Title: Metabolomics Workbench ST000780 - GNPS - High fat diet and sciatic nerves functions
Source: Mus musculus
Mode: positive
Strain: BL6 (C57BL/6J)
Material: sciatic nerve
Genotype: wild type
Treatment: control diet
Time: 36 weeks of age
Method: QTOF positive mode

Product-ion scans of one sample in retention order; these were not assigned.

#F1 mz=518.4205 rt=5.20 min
100.1131 33
458.2792 4
459.2441 10
518.4220 100

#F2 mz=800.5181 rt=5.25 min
184.0716 22
285.2384 23
313.2799 43
523.4708 100
541.4810 36
541.5469 32
601.5099 11
611.4712 11
703.6055 22
720.5554 87
720.5863 13
741.4247 12
782.6464 9
800.5291 46

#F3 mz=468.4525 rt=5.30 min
59.0624 98
100.1100 4
133.0843 13
149.0275 2
180.1799 4
283.1688 12
380.3866 20
381.3334 5
451.3593 6
451.3723 3
451.4627 9
468.4537 100

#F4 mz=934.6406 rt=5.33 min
415.1743 8
471.2366 10
527.2996 17
563.2263 5
581.2378 10
619.2880 5
637.2994 14
639.4243 4
675.3497 9
693.3613 20
731.4136 13
749.4245 29
805.4859 10
934.6371 100

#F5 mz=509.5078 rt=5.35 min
62.0609 2
100.1126 58
116.9690 9
195.0322 12
195.0430 10
410.3966 100
509.5061 55

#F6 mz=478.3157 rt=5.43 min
55.0571 1
59.0596 1
83.0871 6
88.0775 13
100.1132 52
195.0386 15
443.3436 7
478.3169 100

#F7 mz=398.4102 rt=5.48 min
59.0627 100
100.1128 5
149.0268 4
151.0347 3
303.9681 6
338.9723 4
339.3265 8
340.3549 9
340.3737 3
381.2330 2
381.3749 6
398.4090 28

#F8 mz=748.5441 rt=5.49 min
184.0742 16
441.2446 1
563.5023 71
748.5363 100

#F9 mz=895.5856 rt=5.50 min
184.0729 22
283.0181 7
613.5139 3
635.4943 9
635.5170 5
683.5518 3
701.4940 2
701.5565 100

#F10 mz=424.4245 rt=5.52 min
59.0629 100
239.1486 3
239.1605 3
303.9720 2
424.4275 45

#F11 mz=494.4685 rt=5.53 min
59.0627 56
195.0326 18
406.3792 9
406.4073 97
477.4670 100
494.4716 24

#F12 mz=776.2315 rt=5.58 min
223.0632 6
266.9989 7
281.0522 17
297.0819 6
341.0178 17
355.0696 41
371.1002 42
429.0898 21
445.1199 21
503.1078 14
519.1382 5
591.5232 5
741.1930 14
776.2280 100

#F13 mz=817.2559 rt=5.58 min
59.0628 12
184.0733 5
195.0350 3
363.2872 1
758.5698 1
759.5691 1
759.6153 1
798.7218 1
799.6195 1
800.5696 1
817.2582 100

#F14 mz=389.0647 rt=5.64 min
116.9681 31
134.9785 4
195.0359 100
371.0545 17
389.0647 5

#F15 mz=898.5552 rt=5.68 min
184.0720 13
611.5420 4
638.5583 2
704.5188 100
898.5532 36

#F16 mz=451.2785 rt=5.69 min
59.0626 64
195.0362 53
232.9811 6
257.2021 3
287.8824 11
330.9539 4
390.9703 60
391.0042 13
451.2801 100

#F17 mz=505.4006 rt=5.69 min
59.0624 71
195.0322 13
311.2350 9
341.0560 5
444.9817 9
505.3941 100

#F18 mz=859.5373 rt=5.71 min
184.0725 2
195.0381 1
283.0196 13
577.5172 13
581.5227 1
599.5054 3
625.5421 1
674.5024 1
760.5753 3
779.6128 1
783.6454 2
799.5544 1
800.4702 2
859.5258 100

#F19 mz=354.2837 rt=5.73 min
59.0507 17
87.0465 11
103.0771 27
119.0728 6
148.8916 10
163.1309 2
175.1322 32
195.0370 11
232.9910 23
233.9727 2
251.9874 14
294.0068 26
354.2847 100

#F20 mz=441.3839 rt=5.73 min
59.0636 76
100.1083 7
195.0391 5
364.1932 25
380.9555 23
381.0167 13
383.3137 100
383.3392 4
441.3803 70

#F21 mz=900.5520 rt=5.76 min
184.0706 5
601.5164 7
603.5264 4
623.4999 2
623.5308 3
705.5301 4
705.5662 2
706.5239 21
717.4878 15
726.5090 3
803.6224 5
841.4859 13
883.5740 10
900.5532 100

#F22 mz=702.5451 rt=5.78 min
184.0728 26
185.0775 4
280.2603 5
282.2799 32
307.3311 1
308.2957 31
355.0704 1
371.0988 1
445.1340 1
462.3045 1
576.4926 1
576.5096 1
700.3004 1
702.5542 100

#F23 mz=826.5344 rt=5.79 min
184.0729 1
425.3883 1
457.2036 6
577.5134 5
621.4880 2
628.5980 2
643.4625 14
646.6073 4
739.4567 6
767.4606 18
790.6607 1
808.6635 3
823.9281 1
826.5312 100

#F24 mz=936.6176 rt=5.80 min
184.0741 11
283.0338 4
652.5397 4
742.5305 7
742.5551 6
804.6398 14
822.6259 4
822.6687 8
837.5814 3
876.5060 8
878.5663 100
878.6187 3
902.6075 11
936.6136 19

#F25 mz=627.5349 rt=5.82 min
119.0856 1
133.1011 1
149.0744 1
203.1803 1
267.2684 1
269.2250 1
341.3047 15
395.3131 1
420.3819 2
497.4115 11
609.4648 4
625.5101 1
627.5312 100

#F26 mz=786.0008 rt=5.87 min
184.0735 94
186.0825 8
207.9949 7
330.2800 7
506.4989 5
547.0236 6
601.4843 6
601.5168 100
668.5272 14
668.5533 16
686.5392 33
686.5651 16

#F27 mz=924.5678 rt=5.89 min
184.0738 12
627.5327 6
730.5367 100
924.5703 27

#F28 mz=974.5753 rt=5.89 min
184.0738 10
780.5534 100
974.5781 33

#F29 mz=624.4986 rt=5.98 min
122.0264 37
184.0716 18
265.2561 13
342.2516 26
358.2422 14
360.2550 38
368.2461 12
368.2665 85
386.2737 100
439.3428 15
509.4879 22
589.4800 16
606.4803 16
607.4799 16

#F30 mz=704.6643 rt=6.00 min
86.0981 3
125.0004 6
184.0737 100
185.0766 36
686.5670 8
702.3203 5

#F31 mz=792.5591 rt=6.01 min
184.0734 18
370.3533 1
603.5369 11
605.5406 2
606.5486 1
607.5519 3
651.5342 6
734.5674 1
775.5485 1
792.5539 100

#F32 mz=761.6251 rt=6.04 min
184.0730 44
185.0767 3
703.5723 100

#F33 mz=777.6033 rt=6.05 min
591.5337 11
592.5365 100

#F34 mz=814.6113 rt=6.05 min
184.0729 5
341.3073 2
342.3084 3
627.5338 7
628.5374 9
629.5453 100
673.5183 2
756.5486 15

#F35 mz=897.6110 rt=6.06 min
184.0726 18
637.5547 2
703.5707 100
782.6351 3
800.6381 2
880.5978 3

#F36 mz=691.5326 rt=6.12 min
125.0000 4
184.0739 100
185.0762 15
435.3031 3
550.4976 11
576.5043 49
674.4719 5
689.3184 3

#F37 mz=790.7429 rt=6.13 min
184.0732 4
369.3515 100
386.3790 2
404.3885 31
591.5321 3
603.5331 6
604.5357 9
605.5423 65
649.5132 6

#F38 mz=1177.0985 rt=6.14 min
369.3507 96
386.3776 4
404.3877 100
790.7401 44

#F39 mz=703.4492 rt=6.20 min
125.0003 3
184.0735 100
685.5620 8
701.3184 2
703.4492 18

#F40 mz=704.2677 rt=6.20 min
124.9991 2
184.0736 100
185.0770 13
282.2807 8
686.5666 3

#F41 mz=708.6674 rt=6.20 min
124.9998 3
184.0734 100
185.0764 41
186.0777 19
706.2709 5

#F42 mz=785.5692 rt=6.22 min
124.9998 1
184.0729 13
185.0752 4
185.0947 1
186.0757 3
187.0812 1
262.0484 4
263.0536 2
725.5524 2
753.5793 1
767.6384 1
768.5957 1
783.0432 1
785.5746 100

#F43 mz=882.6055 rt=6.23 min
605.5489 100
865.5757 13
882.5956 18

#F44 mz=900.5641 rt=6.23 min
184.0733 16
706.5360 100
732.5536 2
900.5599 34

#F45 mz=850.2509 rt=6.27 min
223.0642 4
266.9994 5
281.0500 9
297.0843 4
341.0182 11
355.0706 42
371.1025 33
429.0890 16
445.1194 20
503.1066 6
519.1339 3
577.1260 3
815.2145 16
850.2500 100

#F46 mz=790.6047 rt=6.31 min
184.0740 2
265.2531 3
267.2690 2
339.2897 4
341.3050 4
352.2849 6
603.6132 4
605.5463 100
606.5826 4
606.9534 4
607.1614 8
607.3531 4
607.5349 4
732.5521 14

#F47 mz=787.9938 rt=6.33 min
184.0732 35
385.2658 5
603.5320 100
646.4807 5
729.5767 5
729.6015 6
730.5542 3

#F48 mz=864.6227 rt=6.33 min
184.0738 12
679.5658 2
806.5656 100
864.6163 16

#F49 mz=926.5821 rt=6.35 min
184.0739 11
732.5513 100
926.5789 24

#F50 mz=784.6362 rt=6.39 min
125.0000 4
184.0737 100
185.0765 37
186.0779 15
708.5760 3
782.0580 7

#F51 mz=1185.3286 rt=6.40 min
605.5499 87
606.5522 10
790.5577 100
791.5595 9

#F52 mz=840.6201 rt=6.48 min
184.0734 14
655.5644 51
699.5330 45
782.5681 100

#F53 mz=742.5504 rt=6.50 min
184.0732 4
313.2726 4
314.2748 6
315.2795 2
599.4999 10
600.5052 12
601.5096 100
627.5319 10

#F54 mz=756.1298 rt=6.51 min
184.0728 100
185.0746 15
262.2505 22
558.5248 32
572.4612 16
576.5362 16
597.5117 11
697.4783 12
732.5283 12
733.5754 25
738.5803 41
738.6071 33
753.5902 31
754.5291 22

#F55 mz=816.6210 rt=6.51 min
184.0733 16
631.5643 70
675.5332 26
758.5672 100

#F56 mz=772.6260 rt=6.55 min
184.0722 17
336.2907 7
339.2890 36
383.2631 8
385.2722 25
592.5699 13
610.5604 10
625.5187 7
629.5465 31
631.5155 13
696.5790 8
754.6215 21
755.5544 8
772.6294 100

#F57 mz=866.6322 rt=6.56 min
184.0733 11
681.5802 36
808.5838 100

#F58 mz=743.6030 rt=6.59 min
184.0734 3
601.5177 11
602.5197 100

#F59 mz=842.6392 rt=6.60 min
184.0736 12
657.5794 31
784.5839 100

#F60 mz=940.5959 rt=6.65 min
184.0730 10
628.6008 2
646.6160 2
746.5663 100
808.6615 15
826.6785 6
906.6280 7
940.5894 32
